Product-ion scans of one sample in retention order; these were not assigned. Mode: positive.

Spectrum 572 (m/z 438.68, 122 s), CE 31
mass/charge  relative abundance
223.17  100
421.06  83
196.18  80
420.20  65
276.12  61
429.49  57
373.16  44
152.12  40
362.95  29
410.00  29
378.87  26
428.54  18
376.44  17
394.10  14
422.33  13
423.03  12
320.04  12
389.68  12
430.30  11
392.06  11
335.92  11
309.20  10
324.20  10
423.91  10
343.02  10
407.28  9
403.05  9
322.35  9

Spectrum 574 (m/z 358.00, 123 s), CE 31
mass/charge  relative abundance
196.16  100
340.12  20

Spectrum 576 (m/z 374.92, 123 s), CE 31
mass/charge  relative abundance
358.04  100
340.09  62
357.14  24
298.99  9
356.14  5

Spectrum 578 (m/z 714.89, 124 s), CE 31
mass/charge  relative abundance
357.94  100
693.73  26
695.79  13
519.56  12
592.25  11
697.46  9
552.19  7
223.56  5
688.34  5
632.39  5
677.54  5
625.91  5
633.62  4
642.39  4

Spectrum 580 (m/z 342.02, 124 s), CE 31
mass/charge  relative abundance
180.18  100
324.14  43
325.08  19
332.82  17
323.16  13
313.41  11
295.58  11
270.15  7
300.16  7
296.31  7
297.31  7
282.30  6
294.55  5
279.18  5
333.89  5
268.14  5
138.15  4
331.31  4

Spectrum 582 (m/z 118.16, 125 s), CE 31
mass/charge  relative abundance
72.10  100

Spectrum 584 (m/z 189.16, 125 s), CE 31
mass/charge  relative abundance
143.12  100
171.01  52
132.20  20

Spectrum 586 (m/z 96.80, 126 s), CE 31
mass/charge  relative abundance
79.11  100
69.16  90
55.12  48
67.09  5
68.14  5

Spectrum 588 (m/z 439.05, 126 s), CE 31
mass/charge  relative abundance
223.13  100
152.10  29
224.21  12

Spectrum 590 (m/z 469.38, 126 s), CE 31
mass/charge  relative abundance
185.03  100
157.20  64
451.48  30
256.14  12
448.04  8
423.35  8
186.14  7
419.14  7
158.25  6
442.13  5
454.20  5
337.94  5
450.28  5
223.25  4

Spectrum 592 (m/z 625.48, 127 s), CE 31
mass/charge  relative abundance
564.03  100
503.29  36
607.53  30
503.97  23
572.04  21
540.17  14
579.80  14
419.13  9
601.48  8
532.17  8
614.14  6
391.18  6
256.05  6
185.08  4
559.12  4
494.38  4
609.78  4
613.36  4

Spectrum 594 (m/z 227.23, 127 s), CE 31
mass/charge  relative abundance
209.20  100
100.16  4

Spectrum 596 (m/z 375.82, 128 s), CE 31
mass/charge  relative abundance
157.17  100
185.03  97
235.09  40
207.14  39
336.26  34
280.28  21
334.95  19
252.65  17
364.44  16
358.18  16
330.63  14
156.28  14
185.97  9
158.17  9
236.05  9
271.36  9
336.88  9
256.19  8
340.25  7
363.26  6
136.12  6
129.11  5
253.42  5
208.39  5
266.50  4
331.31  4
303.29  4

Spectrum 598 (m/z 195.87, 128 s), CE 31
mass/charge  relative abundance
154.04  100
137.08  48
70.08  13
179.12  6
163.98  5
178.04  5
121.12  4
177.07  4

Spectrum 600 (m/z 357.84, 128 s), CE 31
mass/charge  relative abundance
269.23  100
196.17  56
339.07  29
311.24  27
340.12  26
298.15  20
295.17  17
312.16  16
341.03  16
315.12  15
270.18  12
326.02  11
334.82  10
325.05  10
266.86  10
255.19  9
299.08  9
333.61  9
240.00  9
343.92  8
301.28  8
348.37  8
268.11  7
316.49  7
245.25  7
244.35  7
314.12  7
330.15  7

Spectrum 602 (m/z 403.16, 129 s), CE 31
mass/charge  relative abundance
357.15  100
315.15  27
358.19  16
386.03  14
385.07  10

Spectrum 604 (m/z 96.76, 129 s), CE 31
mass/charge  relative abundance
79.20  100
69.08  89
55.21  37
67.02  19

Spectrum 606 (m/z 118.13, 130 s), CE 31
mass/charge  relative abundance
72.09  100

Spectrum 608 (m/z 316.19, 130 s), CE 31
mass/charge  relative abundance
270.11  100
271.11  13

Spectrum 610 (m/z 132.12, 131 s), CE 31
mass/charge  relative abundance
86.12  100

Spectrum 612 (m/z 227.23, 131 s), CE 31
mass/charge  relative abundance
209.16  100
100.12  6

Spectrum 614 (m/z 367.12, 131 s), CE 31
mass/charge  relative abundance
349.09  100
229.17  11
331.13  11

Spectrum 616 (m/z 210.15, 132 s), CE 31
mass/charge  relative abundance
192.15  100
193.13  29
191.16  17

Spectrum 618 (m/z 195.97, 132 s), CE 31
mass/charge  relative abundance
154.07  100
137.07  44
179.16  6
163.95  5

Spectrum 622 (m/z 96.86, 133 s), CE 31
mass/charge  relative abundance
69.27  100
79.22  42

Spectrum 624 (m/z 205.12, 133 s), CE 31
mass/charge  relative abundance
188.09  100

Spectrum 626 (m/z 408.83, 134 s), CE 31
mass/charge  relative abundance
205.09  100
188.09  29

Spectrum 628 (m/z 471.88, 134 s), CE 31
mass/charge  relative abundance
223.11  100
152.17  26
224.17  12
459.97  4
419.50  4

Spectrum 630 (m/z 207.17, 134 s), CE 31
mass/charge  relative abundance
189.05  100
190.15  17

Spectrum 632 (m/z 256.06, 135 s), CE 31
mass/charge  relative abundance
239.09  100

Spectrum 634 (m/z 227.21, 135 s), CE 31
mass/charge  relative abundance
209.17  100
100.20  5

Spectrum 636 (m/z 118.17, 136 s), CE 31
mass/charge  relative abundance
72.23  100

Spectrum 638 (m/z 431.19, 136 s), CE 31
mass/charge  relative abundance
419.20  100
414.39  19
349.82  17
335.91  13
203.10  12
344.86  11
413.40  9
358.75  9
157.17  5
317.24  5
357.72  4
401.74  4
175.04  4

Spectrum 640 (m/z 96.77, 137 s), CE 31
mass/charge  relative abundance
79.15  100
69.10  95
55.14  48
67.24  13

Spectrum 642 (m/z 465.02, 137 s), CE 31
mass/charge  relative abundance
444.18  100
452.97  28
189.13  9
446.31  6
438.15  6
161.13  5
409.40  4

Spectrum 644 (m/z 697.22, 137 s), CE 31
mass/charge  relative abundance
687.61  100
545.02  87
631.02  61
640.07  43
678.62  34
602.56  32
622.03  28
674.40  22
317.26  15
446.35  15
535.90  14
575.35  13
665.57  12
679.54  11
536.55  11
613.03  11
572.22  10
545.96  10
428.34  9
688.61  9
669.93  8
675.15  8
641.11  7
603.53  7
632.02  7
671.28  6
590.20  6
537.25  6

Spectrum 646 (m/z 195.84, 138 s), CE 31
mass/charge  relative abundance
163.97  100
154.09  10
178.06  9
177.06  8
163.10  5
151.05  5
137.09  4

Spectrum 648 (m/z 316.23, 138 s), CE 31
mass/charge  relative abundance
102.08  100
123.17  22
184.23  5
128.17  5

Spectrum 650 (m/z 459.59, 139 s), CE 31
mass/charge  relative abundance
450.55  100
156.11  55
368.12  49
443.35  48
446.01  39
427.28  17
412.41  16
377.21  16
393.57  11
451.37  10
395.34  8
445.21  8
438.45  7
421.68  6
459.92  5
407.02  5
426.58  5
420.66  4
226.23  4
440.08  4
157.25  4

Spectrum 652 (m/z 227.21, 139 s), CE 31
mass/charge  relative abundance
209.23  100
100.12  4

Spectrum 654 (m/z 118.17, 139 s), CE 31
mass/charge  relative abundance
72.08  100

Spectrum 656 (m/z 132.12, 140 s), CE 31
mass/charge  relative abundance
86.16  100

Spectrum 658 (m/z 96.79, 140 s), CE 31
mass/charge  relative abundance
79.07  100
69.11  57
55.17  44
97.16  12

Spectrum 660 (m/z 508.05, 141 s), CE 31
mass/charge  relative abundance
495.89  100
464.84  46
450.94  16
489.88  16
446.27  13
415.23  12
465.94  11
484.42  9
288.32  8
317.23  7
401.95  7

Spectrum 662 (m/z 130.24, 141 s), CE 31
mass/charge  relative abundance
74.13  100
130.23  39
57.18  16
75.13  4

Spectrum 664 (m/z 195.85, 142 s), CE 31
mass/charge  relative abundance
163.97  100
153.10  34
152.13  9
177.19  7
154.10  6
178.08  6

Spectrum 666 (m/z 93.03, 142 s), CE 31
mass/charge  relative abundance
74.99  100
57.19  33
77.24  7

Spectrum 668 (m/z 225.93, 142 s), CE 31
mass/charge  relative abundance
209.05  100
196.95  71
208.05  70
207.12  67
164.98  45
169.28  43
105.04  41
183.21  37
181.10  34
166.08  28
182.13  22
179.00  21
180.14  21
193.09  19
147.09  18
194.17  17
198.13  14
154.18  13
210.10  13
167.11  9
81.10  7
121.14  6
148.03  6
133.18  6
163.30  5
195.18  5
123.22  5
161.15  5

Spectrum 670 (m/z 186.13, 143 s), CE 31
mass/charge  relative abundance
169.04  100
167.04  82
110.17  59
168.22  42
170.09  25
123.21  20
139.12  19
157.06  17
140.13  13
151.11  11
126.11  9
149.25  9
154.05  9
111.18  8
143.07  8
158.17  6
141.09  6
127.26  6
95.11  5
153.00  5
129.23  5
125.21  5
85.12  5
138.16  4
155.05  4

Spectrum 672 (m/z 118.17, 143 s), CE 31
mass/charge  relative abundance
72.12  100

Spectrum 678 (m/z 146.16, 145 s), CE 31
mass/charge  relative abundance
85.10  100
127.07  69
128.10  18
86.11  17
129.14  7
99.16  6
103.19  6

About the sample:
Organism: Rattus norvegicus
Instrument: Thermo Q Exactive Orbitrap
Material: brain tissue
Method: positive mode, reversed phase C18-PFP
Sample: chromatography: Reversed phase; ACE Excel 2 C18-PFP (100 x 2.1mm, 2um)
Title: Cocaine administration and withdrawal
